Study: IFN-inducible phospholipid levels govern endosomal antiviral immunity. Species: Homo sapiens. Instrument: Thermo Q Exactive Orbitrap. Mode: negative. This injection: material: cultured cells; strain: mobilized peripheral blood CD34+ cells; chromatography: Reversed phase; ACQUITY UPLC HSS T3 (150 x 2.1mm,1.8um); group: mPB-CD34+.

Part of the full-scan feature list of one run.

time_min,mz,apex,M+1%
11.94,673.3967,2.0e4,-
11.94,283.1384,1.5e4,-
11.94,268.1928,1.4e4,-
11.94,616.3216,1.3e4,-
11.94,237.8718,1.3e4,-
11.97,218.8768,3.8e4,-
11.97,708.5300,3.0e4,62
11.97,163.8398,1.4e4,-
11.97,697.3855,1.1e4,-
11.99,824.6196,4.0e4,-
11.99,867.5539,2.7e4,-
11.99,887.6597,2.0e4,-
11.99,367.3595,1.3e4,-
12.01,299.2602,1.2e4,-
12.04,748.5156,3.3e4,43
12.04,743.5820,2.1e4,-
12.04,913.6709,1.5e4,-
12.04,224.9329,1.3e4,-
12.04,937.7086,1.1e4,-
12.06,439.1268,1.3e4,-
12.08,791.5230,1.7e4,-
12.08,643.3785,1.5e4,-
12.08,475.3238,1.4e4,-
12.08,782.5688,1.4e4,-
12.08,508.3771,1.3e4,-
12.08,1280.0018,1.2e4,-
12.11,876.6740,3.7e4,-
12.11,755.4654,1.6e4,-
12.11,847.6279,1.5e4,-
12.11,797.5952,1.5e4,-
12.11,402.1329,1.2e4,-
12.11,397.3337,9.7e3,-
12.13,637.4196,4.1e4,43
12.13,775.6077,3.5e4,-
12.13,219.8756,1.6e4,-
12.13,698.5153,1.1e4,-
12.13,475.1766,1.1e4,-
12.15,507.3801,3.3e4,-
12.18,712.4951,1.8e4,-
12.18,425.1824,1.3e4,-
12.18,295.1382,1.1e4,-
12.18,587.5099,1.1e4,-
12.20,519.3921,1.6e4,-
12.20,933.7303,1.1e4,-
12.20,295.2290,9.8e3,-
12.22,814.5646,3.4e4,-
12.22,207.0122,3.0e4,-
12.22,698.4439,2.6e4,-
12.22,189.8613,1.8e4,-
12.22,606.4503,1.2e4,-
12.22,1465.9735,1.1e4,-
12.22,797.4048,1.0e4,-
12.25,893.5713,1.4e4,-
12.25,850.6038,1.1e4,-
12.27,916.6092,3.2e4,71
12.27,639.4867,2.5e4,-
12.27,890.5979,2.0e4,47
12.27,697.3862,1.7e4,-
12.27,888.6709,1.4e4,-
12.27,819.5516,1.1e4,-
12.29,365.3437,3.5e4,-
12.29,240.1611,2.5e4,-
12.29,874.7100,1.5e4,-
12.29,209.9492,1.1e4,-
12.29,784.5168,1.0e4,-
12.32,817.5406,2.2e4,-
12.32,814.5396,2.2e4,-
12.32,328.1847,1.2e4,-
12.32,163.8399,1.2e4,-
12.32,165.8369,1.1e4,-
12.34,190.8591,3.9e4,-
12.34,637.5917,1.9e4,-
12.34,845.6482,1.4e4,-
12.34,197.1182,9.6e3,-
12.36,654.5818,3.1e4,-
12.36,555.2225,3.0e4,-
12.36,749.5354,1.2e4,-
12.36,299.2601,1.1e4,-
12.36,409.1472,1.1e4,-
12.39,801.5501,3.6e4,-
12.39,695.5860,2.2e4,-
12.39,683.5855,1.2e4,-
12.39,722.5170,1.1e4,-
12.41,669.5702,2.3e4,-
12.41,768.5938,1.2e4,-
12.43,1263.8349,1.8e4,69
12.43,240.9253,1.1e4,-
12.46,692.5426,1.9e4,-
12.46,928.6102,1.9e4,84
12.46,236.0967,1.2e4,-
12.46,161.8852,9.9e3,-
12.50,653.5026,2.9e4,44
12.52,309.1542,2.2e4,-
12.52,397.1494,1.7e4,-
12.52,190.0985,1.3e4,-
12.52,234.8726,1.1e4,-
12.55,595.3725,3.1e4,-
12.55,720.5001,2.8e4,-
12.55,722.4560,1.9e4,-
12.55,268.0693,1.4e4,-
12.55,937.6343,1.0e4,-
12.55,270.2165,9.8e3,-
12.57,713.6444,3.1e4,51
12.57,696.6539,2.0e4,57
12.57,508.3770,1.1e4,-
12.57,295.1383,1.1e4,-
12.57,168.9480,9.9e3,-
12.57,431.1962,9.1e3,-
12.60,619.4641,9.6e3,-
12.62,921.5666,1.4e4,-
12.62,718.3359,1.3e4,-
12.62,208.9402,1.2e4,-
12.62,881.6107,1.0e4,-
12.62,159.1022,9.9e3,-
12.64,795.5970,2.2e4,-
12.66,934.5830,3.4e4,61
12.66,816.5341,1.9e4,-
12.66,309.1755,1.7e4,-
12.66,855.5914,1.5e4,-
12.66,900.5955,1.1e4,-
12.66,213.0156,1.0e4,-
12.69,892.6106,3.5e4,65
12.69,908.5678,3.0e4,58
12.69,823.4891,2.6e4,56
12.69,939.6333,2.4e4,71
12.69,920.5647,2.2e4,-
12.69,806.4988,1.8e4,-
12.69,894.5490,1.6e4,-
12.69,820.5155,1.3e4,-
12.69,928.5320,1.3e4,-
12.69,249.1540,1.2e4,-
12.69,154.0504,1.2e4,-
12.69,178.8801,1.1e4,-
12.69,818.5386,1.1e4,-
12.69,403.3082,9.7e3,-
12.71,605.4484,2.4e4,48
12.71,293.1808,2.1e4,-
12.71,895.5885,2.0e4,-
12.71,567.3928,1.5e4,-
12.71,409.1472,1.4e4,-
12.71,822.4872,1.3e4,-
12.71,847.6296,1.1e4,-
12.73,842.5496,3.2e4,-
12.73,631.3498,1.2e4,-
12.73,190.0985,1.2e4,-
12.73,282.2449,1.1e4,-
12.73,797.4043,1.0e4,-
12.76,223.9350,1.5e4,-
12.76,295.1385,1.0e4,-
12.78,288.9485,1.3e4,-
12.78,161.8851,9.8e3,-
12.80,371.1566,1.0e4,-
12.83,772.5301,1.6e4,-
12.83,234.8726,1.1e4,-
12.83,161.9364,1.1e4,-
12.83,176.8258,9.5e3,-
12.83,437.1093,9.4e3,-
12.85,792.5707,1.2e4,-
12.85,475.3232,9.9e3,-
12.85,162.9394,8.8e3,-
12.87,737.5392,2.6e4,46
12.90,688.4952,3.9e4,42
12.90,904.6113,2.7e4,63
12.90,743.3932,1.6e4,-
12.90,681.5344,1.6e4,-
12.90,619.4637,1.1e4,-
12.92,806.5972,3.3e4,-
12.92,646.6159,3.0e4,58
12.92,815.5578,2.7e4,-
12.92,687.5439,2.3e4,-
12.92,705.5998,2.1e4,-
12.92,918.6266,1.2e4,-
12.92,872.5662,1.1e4,-
12.92,176.0826,1.1e4,-
12.92,211.1341,1.1e4,-
12.94,283.2291,1.1e4,-
12.97,885.5693,1.7e4,-
12.97,898.5821,1.2e4,-
12.99,810.6850,2.5e4,70
12.99,767.5200,2.0e4,-
12.99,519.1776,1.4e4,-
12.99,190.0984,1.2e4,-
12.99,697.3865,1.1e4,-
12.99,184.9608,1.1e4,-
13.01,846.6629,3.8e4,50
13.01,359.0853,2.7e4,-
13.01,858.5550,2.0e4,49
13.01,808.5160,1.5e4,-
13.01,844.5350,1.5e4,-
13.04,287.0455,3.0e4,-
13.04,174.8285,2.9e4,-
13.04,792.5356,2.0e4,-
13.04,818.5503,1.5e4,-
13.04,1265.9861,1.4e4,-
13.04,159.1022,1.2e4,-
13.04,1465.9718,1.0e4,-
13.04,353.2017,1.0e4,-
13.04,886.6186,9.9e3,-
13.04,403.3081,9.1e3,-
13.06,938.6962,2.8e4,-
13.06,870.5483,1.8e4,-
13.06,825.5066,1.6e4,-
13.06,1014.6833,1.4e4,-
13.06,933.7295,1.3e4,-
13.06,930.6257,1.3e4,-
13.06,332.2719,8.6e3,-
13.08,791.5685,3.6e4,-
13.08,884.5655,2.9e4,-
13.08,910.5820,2.2e4,64
13.08,1379.9962,1.2e4,-
13.08,797.5151,1.1e4,-
13.11,467.4122,3.6e4,-
13.11,896.5640,1.6e4,-
13.11,201.8480,1.4e4,-
13.11,299.2602,1.2e4,-
13.11,193.8394,1.1e4,-
13.11,587.5100,9.3e3,-
13.13,283.1385,1.4e4,-
13.13,1397.9558,1.2e4,93
13.13,191.1076,1.1e4,-
13.13,266.1524,1.0e4,-
13.13,1280.0021,1.0e4,-
13.15,752.5284,2.2e4,-
13.15,645.5328,9.8e3,-
13.18,199.8497,3.0e4,-
13.18,825.6211,1.6e4,-
13.18,956.6404,1.5e4,-
13.18,295.2290,1.1e4,-
13.18,283.2291,1.0e4,-
13.18,219.8756,9.1e3,-
13.20,848.6437,1.6e4,-
13.20,704.6333,1.3e4,-
13.20,897.5649,1.3e4,-
13.20,353.2172,1.2e4,-
13.22,680.6226,4.1e4,47
13.22,656.5779,2.0e4,-
13.22,847.5815,1.4e4,-
13.22,283.2120,1.2e4,-
13.22,236.0968,1.2e4,-
13.22,475.3235,9.4e3,-
13.25,327.1917,2.9e4,-
13.25,790.5033,2.6e4,47
13.25,1424.9741,2.4e4,-
13.25,785.5124,2.1e4,-
13.25,833.5104,1.6e4,-
13.25,495.1408,1.0e4,-
13.27,807.4941,2.8e4,-
13.27,804.5229,2.5e4,51
13.27,874.6643,2.0e4,59
13.27,371.1570,9.6e3,-
13.27,205.9621,9.4e3,-
13.29,295.1385,1.1e4,-
13.29,837.5562,9.8e3,-
13.29,699.4427,9.2e3,-
13.29,324.1560,9.0e3,-
13.29,224.8715,8.1e3,-
13.32,1425.9765,1.5e4,-
13.32,265.0121,9.8e3,-
13.34,1423.9707,2.8e4,-
13.34,830.5369,1.3e4,-
13.34,193.9267,1.0e4,-
13.34,339.2342,9.0e3,-
13.34,222.8745,8.9e3,-
13.36,682.5375,1.5e4,-
13.36,412.1216,1.2e4,-
13.39,849.6475,1.2e4,-
13.39,1465.9726,1.0e4,-
13.43,1449.9870,3.3e4,91
13.43,1379.9948,1.2e4,-
13.43,203.0326,9.0e3,-
13.46,387.1159,9.7e3,-
13.48,682.5938,2.5e4,-
13.48,435.3470,1.4e4,-
13.48,757.4084,1.2e4,-
13.48,161.9364,1.0e4,-
13.48,619.4640,1.0e4,-
13.48,807.5932,9.9e3,-
13.48,475.3237,9.2e3,-
13.48,962.6136,9.0e3,-
13.50,582.5123,4.1e4,-
13.50,162.9340,2.1e4,-
13.50,730.6506,1.8e4,-
13.50,561.2247,1.5e4,-
13.50,466.3040,1.4e4,-
13.50,234.8727,1.1e4,-
13.50,587.5097,1.0e4,-
13.50,761.3839,9.1e3,-
13.50,536.1682,8.3e3,-
13.53,894.6221,4.1e4,-
13.53,681.5343,3.0e4,-
13.53,846.6856,2.3e4,-
13.53,178.8801,1.2e4,-
13.53,193.8394,1.1e4,-
13.53,631.3499,9.5e3,-
13.55,1014.6822,1.1e4,-
13.55,1205.9649,1.1e4,-
13.55,240.9253,1.1e4,-
13.55,673.4840,9.5e3,-
13.55,158.9386,8.8e3,-
13.57,838.5992,3.3e4,47
13.57,812.5844,1.9e4,61
13.57,897.6030,1.7e4,-
13.57,353.2017,8.5e3,-
13.60,936.5991,1.9e4,-
13.60,270.2165,9.0e3,-
13.62,906.6270,2.4e4,55
13.62,895.6250,2.1e4,-
13.64,794.5672,3.1e4,-
13.64,860.5462,1.4e4,-
13.64,709.5321,1.0e4,-
13.67,808.6304,2.1e4,-
13.67,882.6218,1.8e4,-
13.67,936.4992,1.3e4,-
13.67,205.9621,1.1e4,-
13.67,265.0120,8.8e3,-
13.67,235.9313,8.1e3,-
13.69,871.5863,3.9e4,-
13.69,824.5016,2.2e4,55
13.69,916.5331,1.8e4,51
13.69,698.5154,1.6e4,-
13.69,852.6140,1.5e4,-
13.69,866.4675,1.4e4,-
13.69,481.1254,1.1e4,-
13.69,844.5654,1.1e4,-
13.69,197.1182,8.9e3,-
13.71,154.0504,1.2e4,-
13.71,193.9266,1.1e4,-
13.71,934.7326,9.3e3,-
13.71,257.9256,8.3e3,-
13.71,311.1884,8.0e3,-
13.74,850.5056,1.4e4,-
13.74,332.2721,9.6e3,-
13.74,299.1602,9.0e3,-
13.74,172.9575,8.9e3,-
13.74,254.2214,7.6e3,-
13.76,872.5935,1.4e4,-
13.76,745.4866,1.1e4,-
13.76,932.6432,9.8e3,-
13.78,736.5303,2.7e4,42
13.78,1365.9806,1.6e4,-
13.78,395.2674,1.5e4,-
13.78,809.6306,9.8e3,-
13.78,420.3243,8.9e3,-
13.81,782.6100,3.7e4,51
13.81,193.8395,1.1e4,-
13.83,696.5525,9.8e3,-
13.85,709.5655,1.3e4,-
13.85,787.5354,1.1e4,-
13.85,265.0121,8.7e3,-
13.88,1105.9718,1.2e4,-
13.90,645.5335,8.9e3,-
13.92,270.2166,1.1e4,-
13.92,559.3098,9.6e3,-
13.92,423.1628,9.1e3,-
13.97,824.5459,3.4e4,53
13.97,711.6285,1.7e4,-
13.97,607.3660,9.8e3,-
13.97,395.1312,8.6e3,-
13.99,690.5108,2.6e4,-
13.99,164.0825,1.5e4,-
13.99,208.9503,9.5e3,-
14.02,807.5902,2.1e4,-
14.02,779.5225,1.2e4,-
14.02,190.0984,1.2e4,-
14.02,1205.9646,1.0e4,-
14.02,266.1521,8.8e3,-
14.02,448.1390,7.4e3,-
14.04,887.5865,2.8e4,-
14.04,920.7166,2.3e4,-
14.04,805.5403,2.2e4,62
14.04,801.5051,2.1e4,55
14.04,784.5147,2.0e4,-
14.04,762.5677,1.7e4,-
14.04,850.6408,1.1e4,-
14.04,469.2675,1.1e4,-
14.04,368.2434,9.9e3,-
14.06,370.1617,2.1e4,-
14.06,906.5479,1.4e4,-
14.06,775.6004,1.3e4,-
14.06,297.2810,1.3e4,-
14.06,709.5652,1.1e4,-
14.06,494.2135,1.0e4,-
14.09,827.5206,3.3e4,42
14.09,402.1330,1.5e4,-
14.09,826.6368,1.5e4,-
14.09,798.5306,1.5e4,-
14.09,299.2602,1.3e4,-
14.09,403.3082,1.2e4,-
14.09,371.1569,1.0e4,-
14.09,915.5719,9.6e3,-
14.09,800.5019,9.2e3,-
14.09,453.3057,8.9e3,-
14.09,173.0817,8.4e3,-
14.11,912.5991,4.1e4,54
14.11,327.1133,4.0e4,-
14.11,872.5650,3.8e4,54
14.11,795.5528,3.8e4,61
14.11,898.5813,2.7e4,58
14.11,794.5478,2.7e4,-
14.11,903.5713,1.8e4,-
